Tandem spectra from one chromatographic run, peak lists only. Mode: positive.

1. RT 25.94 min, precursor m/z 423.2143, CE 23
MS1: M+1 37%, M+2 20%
64.9261	5
128.8592	4
158.1495	6
265.9793	5
387.4326	5
423.2140	100

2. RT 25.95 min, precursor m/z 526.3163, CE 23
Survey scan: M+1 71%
86.8895	26
116.9003	27
228.9674	100
425.0232	26
484.4678	25

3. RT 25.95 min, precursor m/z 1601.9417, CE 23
162.8499	82
236.4780	89
414.6382	92
440.1674	93
519.9475	88
1159.4020	95
1514.0963	100

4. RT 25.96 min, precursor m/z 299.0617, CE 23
70.8840	65
89.9046	65
90.0916	58
119.8402	66
182.9993	64
186.1097	70
199.8352	77
225.1276	100
248.9874	70
280.9868	63

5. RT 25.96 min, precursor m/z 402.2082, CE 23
56.9841	99
131.0921	98
188.9784	100

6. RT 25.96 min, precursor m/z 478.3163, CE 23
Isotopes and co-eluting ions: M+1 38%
67.9901	55
69.0026	57
88.0173	55
105.0508	56
120.0135	58
149.1053	55
228.9655	100
287.6906	57

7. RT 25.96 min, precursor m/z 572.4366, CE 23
62.9331	77
164.0054	89
178.8839	88
285.0853	100
408.9088	93

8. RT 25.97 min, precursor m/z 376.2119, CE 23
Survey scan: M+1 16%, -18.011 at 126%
54.1760	69
62.8583	76
64.2988	77
77.3268	73
87.5063	73
88.9781	100
90.3524	74
128.5003	85
298.6474	77
376.2074	85

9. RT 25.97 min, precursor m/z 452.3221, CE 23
57.0356	19
83.9270	21
91.9828	19
105.8728	18
211.8471	22
228.9670	100
313.8643	20

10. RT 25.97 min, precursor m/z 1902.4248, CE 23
154.9538	44
176.5362	47
228.9575	84
228.9724	100
265.4072	40
456.1882	45
490.5660	53
704.6525	42
864.4012	49
954.5644	46
1067.8464	51
1068.3047	45
1073.7236	47

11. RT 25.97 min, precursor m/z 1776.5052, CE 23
202.5503	85
228.9622	78
269.8375	73
301.7273	72
362.5446	97
510.0696	78
581.2665	81
671.6498	72
1030.3937	81
1193.4540	76
1323.2637	89
1563.2052	100

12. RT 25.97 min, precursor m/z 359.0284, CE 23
74.3647	96
75.6376	91
75.7891	79
96.3379	82
114.7965	81
146.4687	91
147.1473	98
148.4393	100
157.6510	88
198.0766	86
290.1430	98
351.5214	87

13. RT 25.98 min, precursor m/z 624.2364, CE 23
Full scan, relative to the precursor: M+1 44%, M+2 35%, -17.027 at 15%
109.9952	100
141.0310	89
213.7924	94
421.4169	87

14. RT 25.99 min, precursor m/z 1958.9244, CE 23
160.7621	92
160.7712	100
242.8956	79
257.2388	77
335.6952	78
500.7920	86
566.1791	74

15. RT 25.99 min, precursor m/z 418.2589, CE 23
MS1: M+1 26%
67.8999	68
124.8583	78
137.0885	87
146.1580	80
178.1421	76
208.2193	79
217.1673	100
314.8081	69
334.3253	79
386.7657	92
393.0364	78

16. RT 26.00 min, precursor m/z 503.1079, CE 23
56.0682	19
77.9119	18
228.9657	100
260.8232	18
281.0514	37
299.0627	61
344.9783	23
361.7690	19
415.0367	66

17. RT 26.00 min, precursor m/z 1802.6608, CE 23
150.7940	94
184.8548	85
207.7103	98
328.8555	93
335.7948	84
365.9234	81
567.4842	99
960.6901	85
1741.3916	100

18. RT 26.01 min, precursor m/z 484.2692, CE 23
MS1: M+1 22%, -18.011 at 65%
57.9989	36
74.9426	36
169.2036	35
250.9460	38
325.2457	40
346.0580	37
484.2758	100

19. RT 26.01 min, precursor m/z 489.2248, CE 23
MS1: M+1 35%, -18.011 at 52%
61.0435	5
226.9231	5
228.9636	9
324.9289	5
336.1016	5
489.2254	100

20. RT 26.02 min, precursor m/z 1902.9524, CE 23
153.8151	76
194.4294	85
201.2475	70
220.7733	78
227.9236	71
306.2700	81
497.0724	76
497.1326	90
641.6916	100

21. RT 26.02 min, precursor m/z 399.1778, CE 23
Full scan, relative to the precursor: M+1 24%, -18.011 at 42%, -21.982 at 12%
198.8755	2
224.2435	2
301.8530	2
313.0167	2
399.1777	100

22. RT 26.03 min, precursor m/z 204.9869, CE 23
88.9783	22
150.0255	12
204.9869	100

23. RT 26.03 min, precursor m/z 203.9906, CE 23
48.0390	14
56.9369	15
64.9950	16
73.0919	17
85.1174	16
88.9782	16
107.9900	17
202.0895	30
203.9907	100

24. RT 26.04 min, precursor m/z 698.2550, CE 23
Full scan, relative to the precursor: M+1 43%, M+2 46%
158.9228	79
210.9305	92
226.9535	84
228.9687	89
337.7195	86
387.8810	77
459.7394	89
571.8244	83
590.8688	100

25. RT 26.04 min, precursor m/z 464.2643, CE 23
74.9346	67
94.8775	77
95.9470	69
240.1777	69
269.2595	76
274.3293	72
340.3456	100

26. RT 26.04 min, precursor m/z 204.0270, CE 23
78.0788	12
88.9780	14
156.1102	13
204.0269	100

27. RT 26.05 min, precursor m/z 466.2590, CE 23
75.1078	90
81.0908	89
92.9448	87
228.9720	100
279.2009	91
286.9700	95
335.6833	96

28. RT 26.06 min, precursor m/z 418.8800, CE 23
53.3113	75
62.8019	80
67.5026	84
103.3108	77
104.6072	89
108.8531	81
115.9412	100
119.5447	77
167.7841	79
250.6468	85
371.2787	89

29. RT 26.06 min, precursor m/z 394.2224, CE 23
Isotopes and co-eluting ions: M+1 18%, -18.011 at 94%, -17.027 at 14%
58.9677	65
75.8985	64
82.0277	76
124.0920	69
178.8569	100
197.8008	65
241.8714	66
308.1684	69

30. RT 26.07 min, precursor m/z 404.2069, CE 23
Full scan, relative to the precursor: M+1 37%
124.1660	48
164.1327	47
200.2344	50
202.0896	100

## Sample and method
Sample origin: Homo sapiens
Acquired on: Thermo Orbitrap Exploris 240
Time: 48 hours post infection
Strain: HFF-hTERT fibroblasts
Treatment: mock infection
Material: cultured fibroblast cells
This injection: infection status: Uninfected
Dataset: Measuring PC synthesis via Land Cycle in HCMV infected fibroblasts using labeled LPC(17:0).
